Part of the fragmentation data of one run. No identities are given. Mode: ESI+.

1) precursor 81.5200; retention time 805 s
strong (>30%): 76.514 79.018
medium (5-30%): 76.347 79.520

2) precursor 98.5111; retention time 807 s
strong (>30%): 87.003 96.007
medium (5-30%): 77.998 79.001 86.007 88.005 91.999 97.006
weak (<5%): 90.940 93.002

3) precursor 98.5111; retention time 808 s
strong (>30%): 77.998 87.003 88.004 96.008
medium (5-30%): 81.999 82.995 85.008 86.005 89.940 90.945 91.064 93.000 95.011 96.999

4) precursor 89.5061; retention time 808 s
strong (>30%): 87.003
medium (5-30%): 77.998 82.997 86.006
weak (<5%): 77.001

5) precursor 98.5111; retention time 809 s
strong (>30%): 87.004 96.007
medium (5-30%): 77.998 86.006 97.008
weak (<5%): 90.009

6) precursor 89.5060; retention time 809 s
strong (>30%): 77.998 87.004
medium (5-30%): 82.996 86.006

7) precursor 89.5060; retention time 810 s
strong (>30%): 87.003
medium (5-30%): 77.998 82.996
weak (<5%): 86.005

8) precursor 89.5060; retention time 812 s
strong (>30%): 77.998 87.003
medium (5-30%): 86.005

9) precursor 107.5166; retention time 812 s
strong (>30%): 77.002 77.025 81.995 86.008 88.022 95.012 95.030 96.926 100.013 102.049

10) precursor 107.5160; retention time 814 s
strong (>30%): 77.000 86.004
medium (5-30%): 84.959 87.003 88.022 91.002 94.019 95.008 95.080

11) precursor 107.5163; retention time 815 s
strong (>30%): 77.998 84.013 86.007 87.007 93.019 101.984
medium (5-30%): 95.009 97.989

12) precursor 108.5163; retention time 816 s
strong (>30%): 77.998 87.003
medium (5-30%): 76.999 82.995 86.004 95.010 96.009 97.951 99.946

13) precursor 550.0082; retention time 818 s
strong (>30%): 115.958 526.990
medium (5-30%): 247.930 321.928 517.988 525.997 527.495
weak (<5%): 352.374 367.820 432.825 433.693 469.525 527.999 538.491

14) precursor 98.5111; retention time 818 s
strong (>30%): 87.003
medium (5-30%): 77.998 82.994 86.005 88.004 90.947 96.008 97.010
weak (<5%): 83.996

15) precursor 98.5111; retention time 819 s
strong (>30%): 77.999 87.003 96.009
medium (5-30%): 88.005 97.008
weak (<5%): 82.994

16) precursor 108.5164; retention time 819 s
strong (>30%): 77.998 87.003 96.009
medium (5-30%): 82.996 86.006 99.946
weak (<5%): 77.000 95.009

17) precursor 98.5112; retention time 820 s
strong (>30%): 87.003 96.009
medium (5-30%): 77.998 97.009
weak (<5%): 89.963 90.946

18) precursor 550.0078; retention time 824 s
strong (>30%): 526.991
medium (5-30%): 115.959 133.968 229.917 525.998 526.510 527.491 527.996 537.001 538.501
weak (<5%): 281.863 306.323 471.485 536.501

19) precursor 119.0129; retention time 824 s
strong (>30%): 99.009 108.012 113.960
medium (5-30%): 74.952 76.936 77.999 82.015 105.024 107.018 112.977 113.942 116.024 119.013

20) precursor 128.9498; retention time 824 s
strong (>30%): 117.003 118.967 128.951
medium (5-30%): 84.077 87.004 89.942 100.991 109.002 115.938 118.003 118.939 119.012 119.972 125.929

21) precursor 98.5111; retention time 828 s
strong (>30%): 87.004 96.009
medium (5-30%): 77.998 86.006 95.013
weak (<5%): 80.970 88.006

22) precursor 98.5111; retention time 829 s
strong (>30%): 77.998 87.003
medium (5-30%): 86.005 90.008 96.008
weak (<5%): 82.994 89.962 90.944 97.008

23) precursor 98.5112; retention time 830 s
strong (>30%): 87.004 96.009
medium (5-30%): 77.999 82.994 86.010 88.006 96.999
weak (<5%): 77.000 95.010

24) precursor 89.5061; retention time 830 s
strong (>30%): 77.998 87.003
medium (5-30%): 82.996 86.006
weak (<5%): 77.001

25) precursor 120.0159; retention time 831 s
strong (>30%): 108.014 111.967
medium (5-30%): 85.005 97.952 98.983 99.009 104.943 107.010 109.014 110.023 112.963 112.978 113.961
weak (<5%): 120.018

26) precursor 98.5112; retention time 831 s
strong (>30%): 87.003 96.008
medium (5-30%): 77.998 90.945
weak (<5%): 86.007 88.003

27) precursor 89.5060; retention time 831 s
strong (>30%): 77.998 87.004
medium (5-30%): 82.997 86.005

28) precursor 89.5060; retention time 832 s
strong (>30%): 77.998 87.003
medium (5-30%): 82.996 86.006

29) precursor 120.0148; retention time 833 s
strong (>30%): 99.009 108.015
medium (5-30%): 78.001 89.963 97.011 97.951 100.007 111.970 112.978 113.963 114.979 117.012 118.012
weak (<5%): 109.000

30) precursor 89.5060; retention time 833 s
strong (>30%): 87.003
medium (5-30%): 77.998 82.996 86.006

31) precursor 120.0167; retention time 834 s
strong (>30%): 108.014 112.978 113.962
medium (5-30%): 96.007 97.013 97.990 98.954 99.008 99.950 101.950 107.945 111.967 114.955 117.020

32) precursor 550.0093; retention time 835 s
strong (>30%): 526.989
medium (5-30%): 115.957 133.969 319.940 527.490 527.995
weak (<5%): 470.979 517.980 538.999

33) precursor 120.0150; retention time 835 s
strong (>30%): 108.014 113.961
medium (5-30%): 87.004 96.010 99.009 109.016 111.966 112.978 114.979 117.016 118.016
weak (<5%): 97.006

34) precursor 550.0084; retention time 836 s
strong (>30%): 526.993
medium (5-30%): 115.958 133.972 229.918 321.925 526.501 527.491 527.993 538.508
weak (<5%): 525.995 537.997

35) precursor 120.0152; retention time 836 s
strong (>30%): 108.013 112.978 113.965
medium (5-30%): 88.998 91.969 96.007 97.008 99.010 99.958 111.965 114.964 117.006 117.022 118.011

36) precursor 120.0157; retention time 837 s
strong (>30%): 108.014 112.980
medium (5-30%): 78.979 88.954 97.015 97.948 99.006 108.961 109.008 109.995 111.968 113.947 113.963 114.977

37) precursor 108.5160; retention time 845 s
strong (>30%): 87.003
medium (5-30%): 77.000 77.997 86.007 95.011 96.008 99.947

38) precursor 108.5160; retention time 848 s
strong (>30%): 77.998 87.003
medium (5-30%): 76.999 86.005 96.008
weak (<5%): 82.997

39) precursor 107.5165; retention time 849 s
strong (>30%): 81.044 82.997 86.991 87.002 97.987

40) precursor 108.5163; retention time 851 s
strong (>30%): 77.998 87.002
medium (5-30%): 77.001 89.011 90.950 95.011 96.008 96.998 97.949 99.946

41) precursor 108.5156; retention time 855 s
strong (>30%): 87.003
medium (5-30%): 77.000 77.999 82.995 86.003 96.008 97.947 98.013 98.942 99.946

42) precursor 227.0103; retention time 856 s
strong (>30%): 98.972 113.964 140.002 176.023
medium (5-30%): 84.960 125.986 134.993 157.991 158.019 181.024 185.985 186.003 203.996 204.018

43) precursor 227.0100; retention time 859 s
strong (>30%): 84.958 98.974 113.968 140.002 157.990 158.014 185.982 203.998
medium (5-30%): 119.973 125.987 128.955 157.967 180.980 184.989

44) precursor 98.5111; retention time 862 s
strong (>30%): 77.998 79.000 87.002 88.003 90.946 96.004

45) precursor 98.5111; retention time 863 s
strong (>30%): 78.000 87.002 87.999 95.009 96.008

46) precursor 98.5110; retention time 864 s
strong (>30%): 81.036 82.997 87.003 88.003 96.007
medium (5-30%): 91.080

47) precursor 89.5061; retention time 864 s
strong (>30%): 87.003
medium (5-30%): 77.990 78.000 82.001 82.996 85.986 87.078

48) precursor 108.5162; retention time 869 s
strong (>30%): 86.005 87.005 96.003 96.998 105.024

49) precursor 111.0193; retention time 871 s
strong (>30%): 77.999 87.002 99.013 109.016
medium (5-30%): 78.994 79.996 82.999 88.005 101.013 106.016

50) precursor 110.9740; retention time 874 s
strong (>30%): 77.998 87.004 90.005 97.008 99.012 100.950
medium (5-30%): 98.974 100.034

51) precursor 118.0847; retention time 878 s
strong (>30%): 118.086
medium (5-30%): 98.975 107.039

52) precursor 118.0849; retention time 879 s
strong (>30%): 98.975 118.085
medium (5-30%): 90.901

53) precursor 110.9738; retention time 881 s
strong (>30%): 77.997 78.997 87.004 93.018 99.012 110.972
medium (5-30%): 96.008 99.979

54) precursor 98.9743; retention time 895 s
strong (>30%): 98.974
medium (5-30%): 97.008

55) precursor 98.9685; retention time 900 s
strong (>30%): 98.975

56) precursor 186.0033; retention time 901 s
strong (>30%): 98.976
medium (5-30%): 84.959 99.979 102.006 102.970 116.988 131.971 133.013 145.015 163.016 163.945 164.025 166.111 179.031

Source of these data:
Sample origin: Mus musculus
MS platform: maXis
Health: autism spectrum disorder model
Dataset: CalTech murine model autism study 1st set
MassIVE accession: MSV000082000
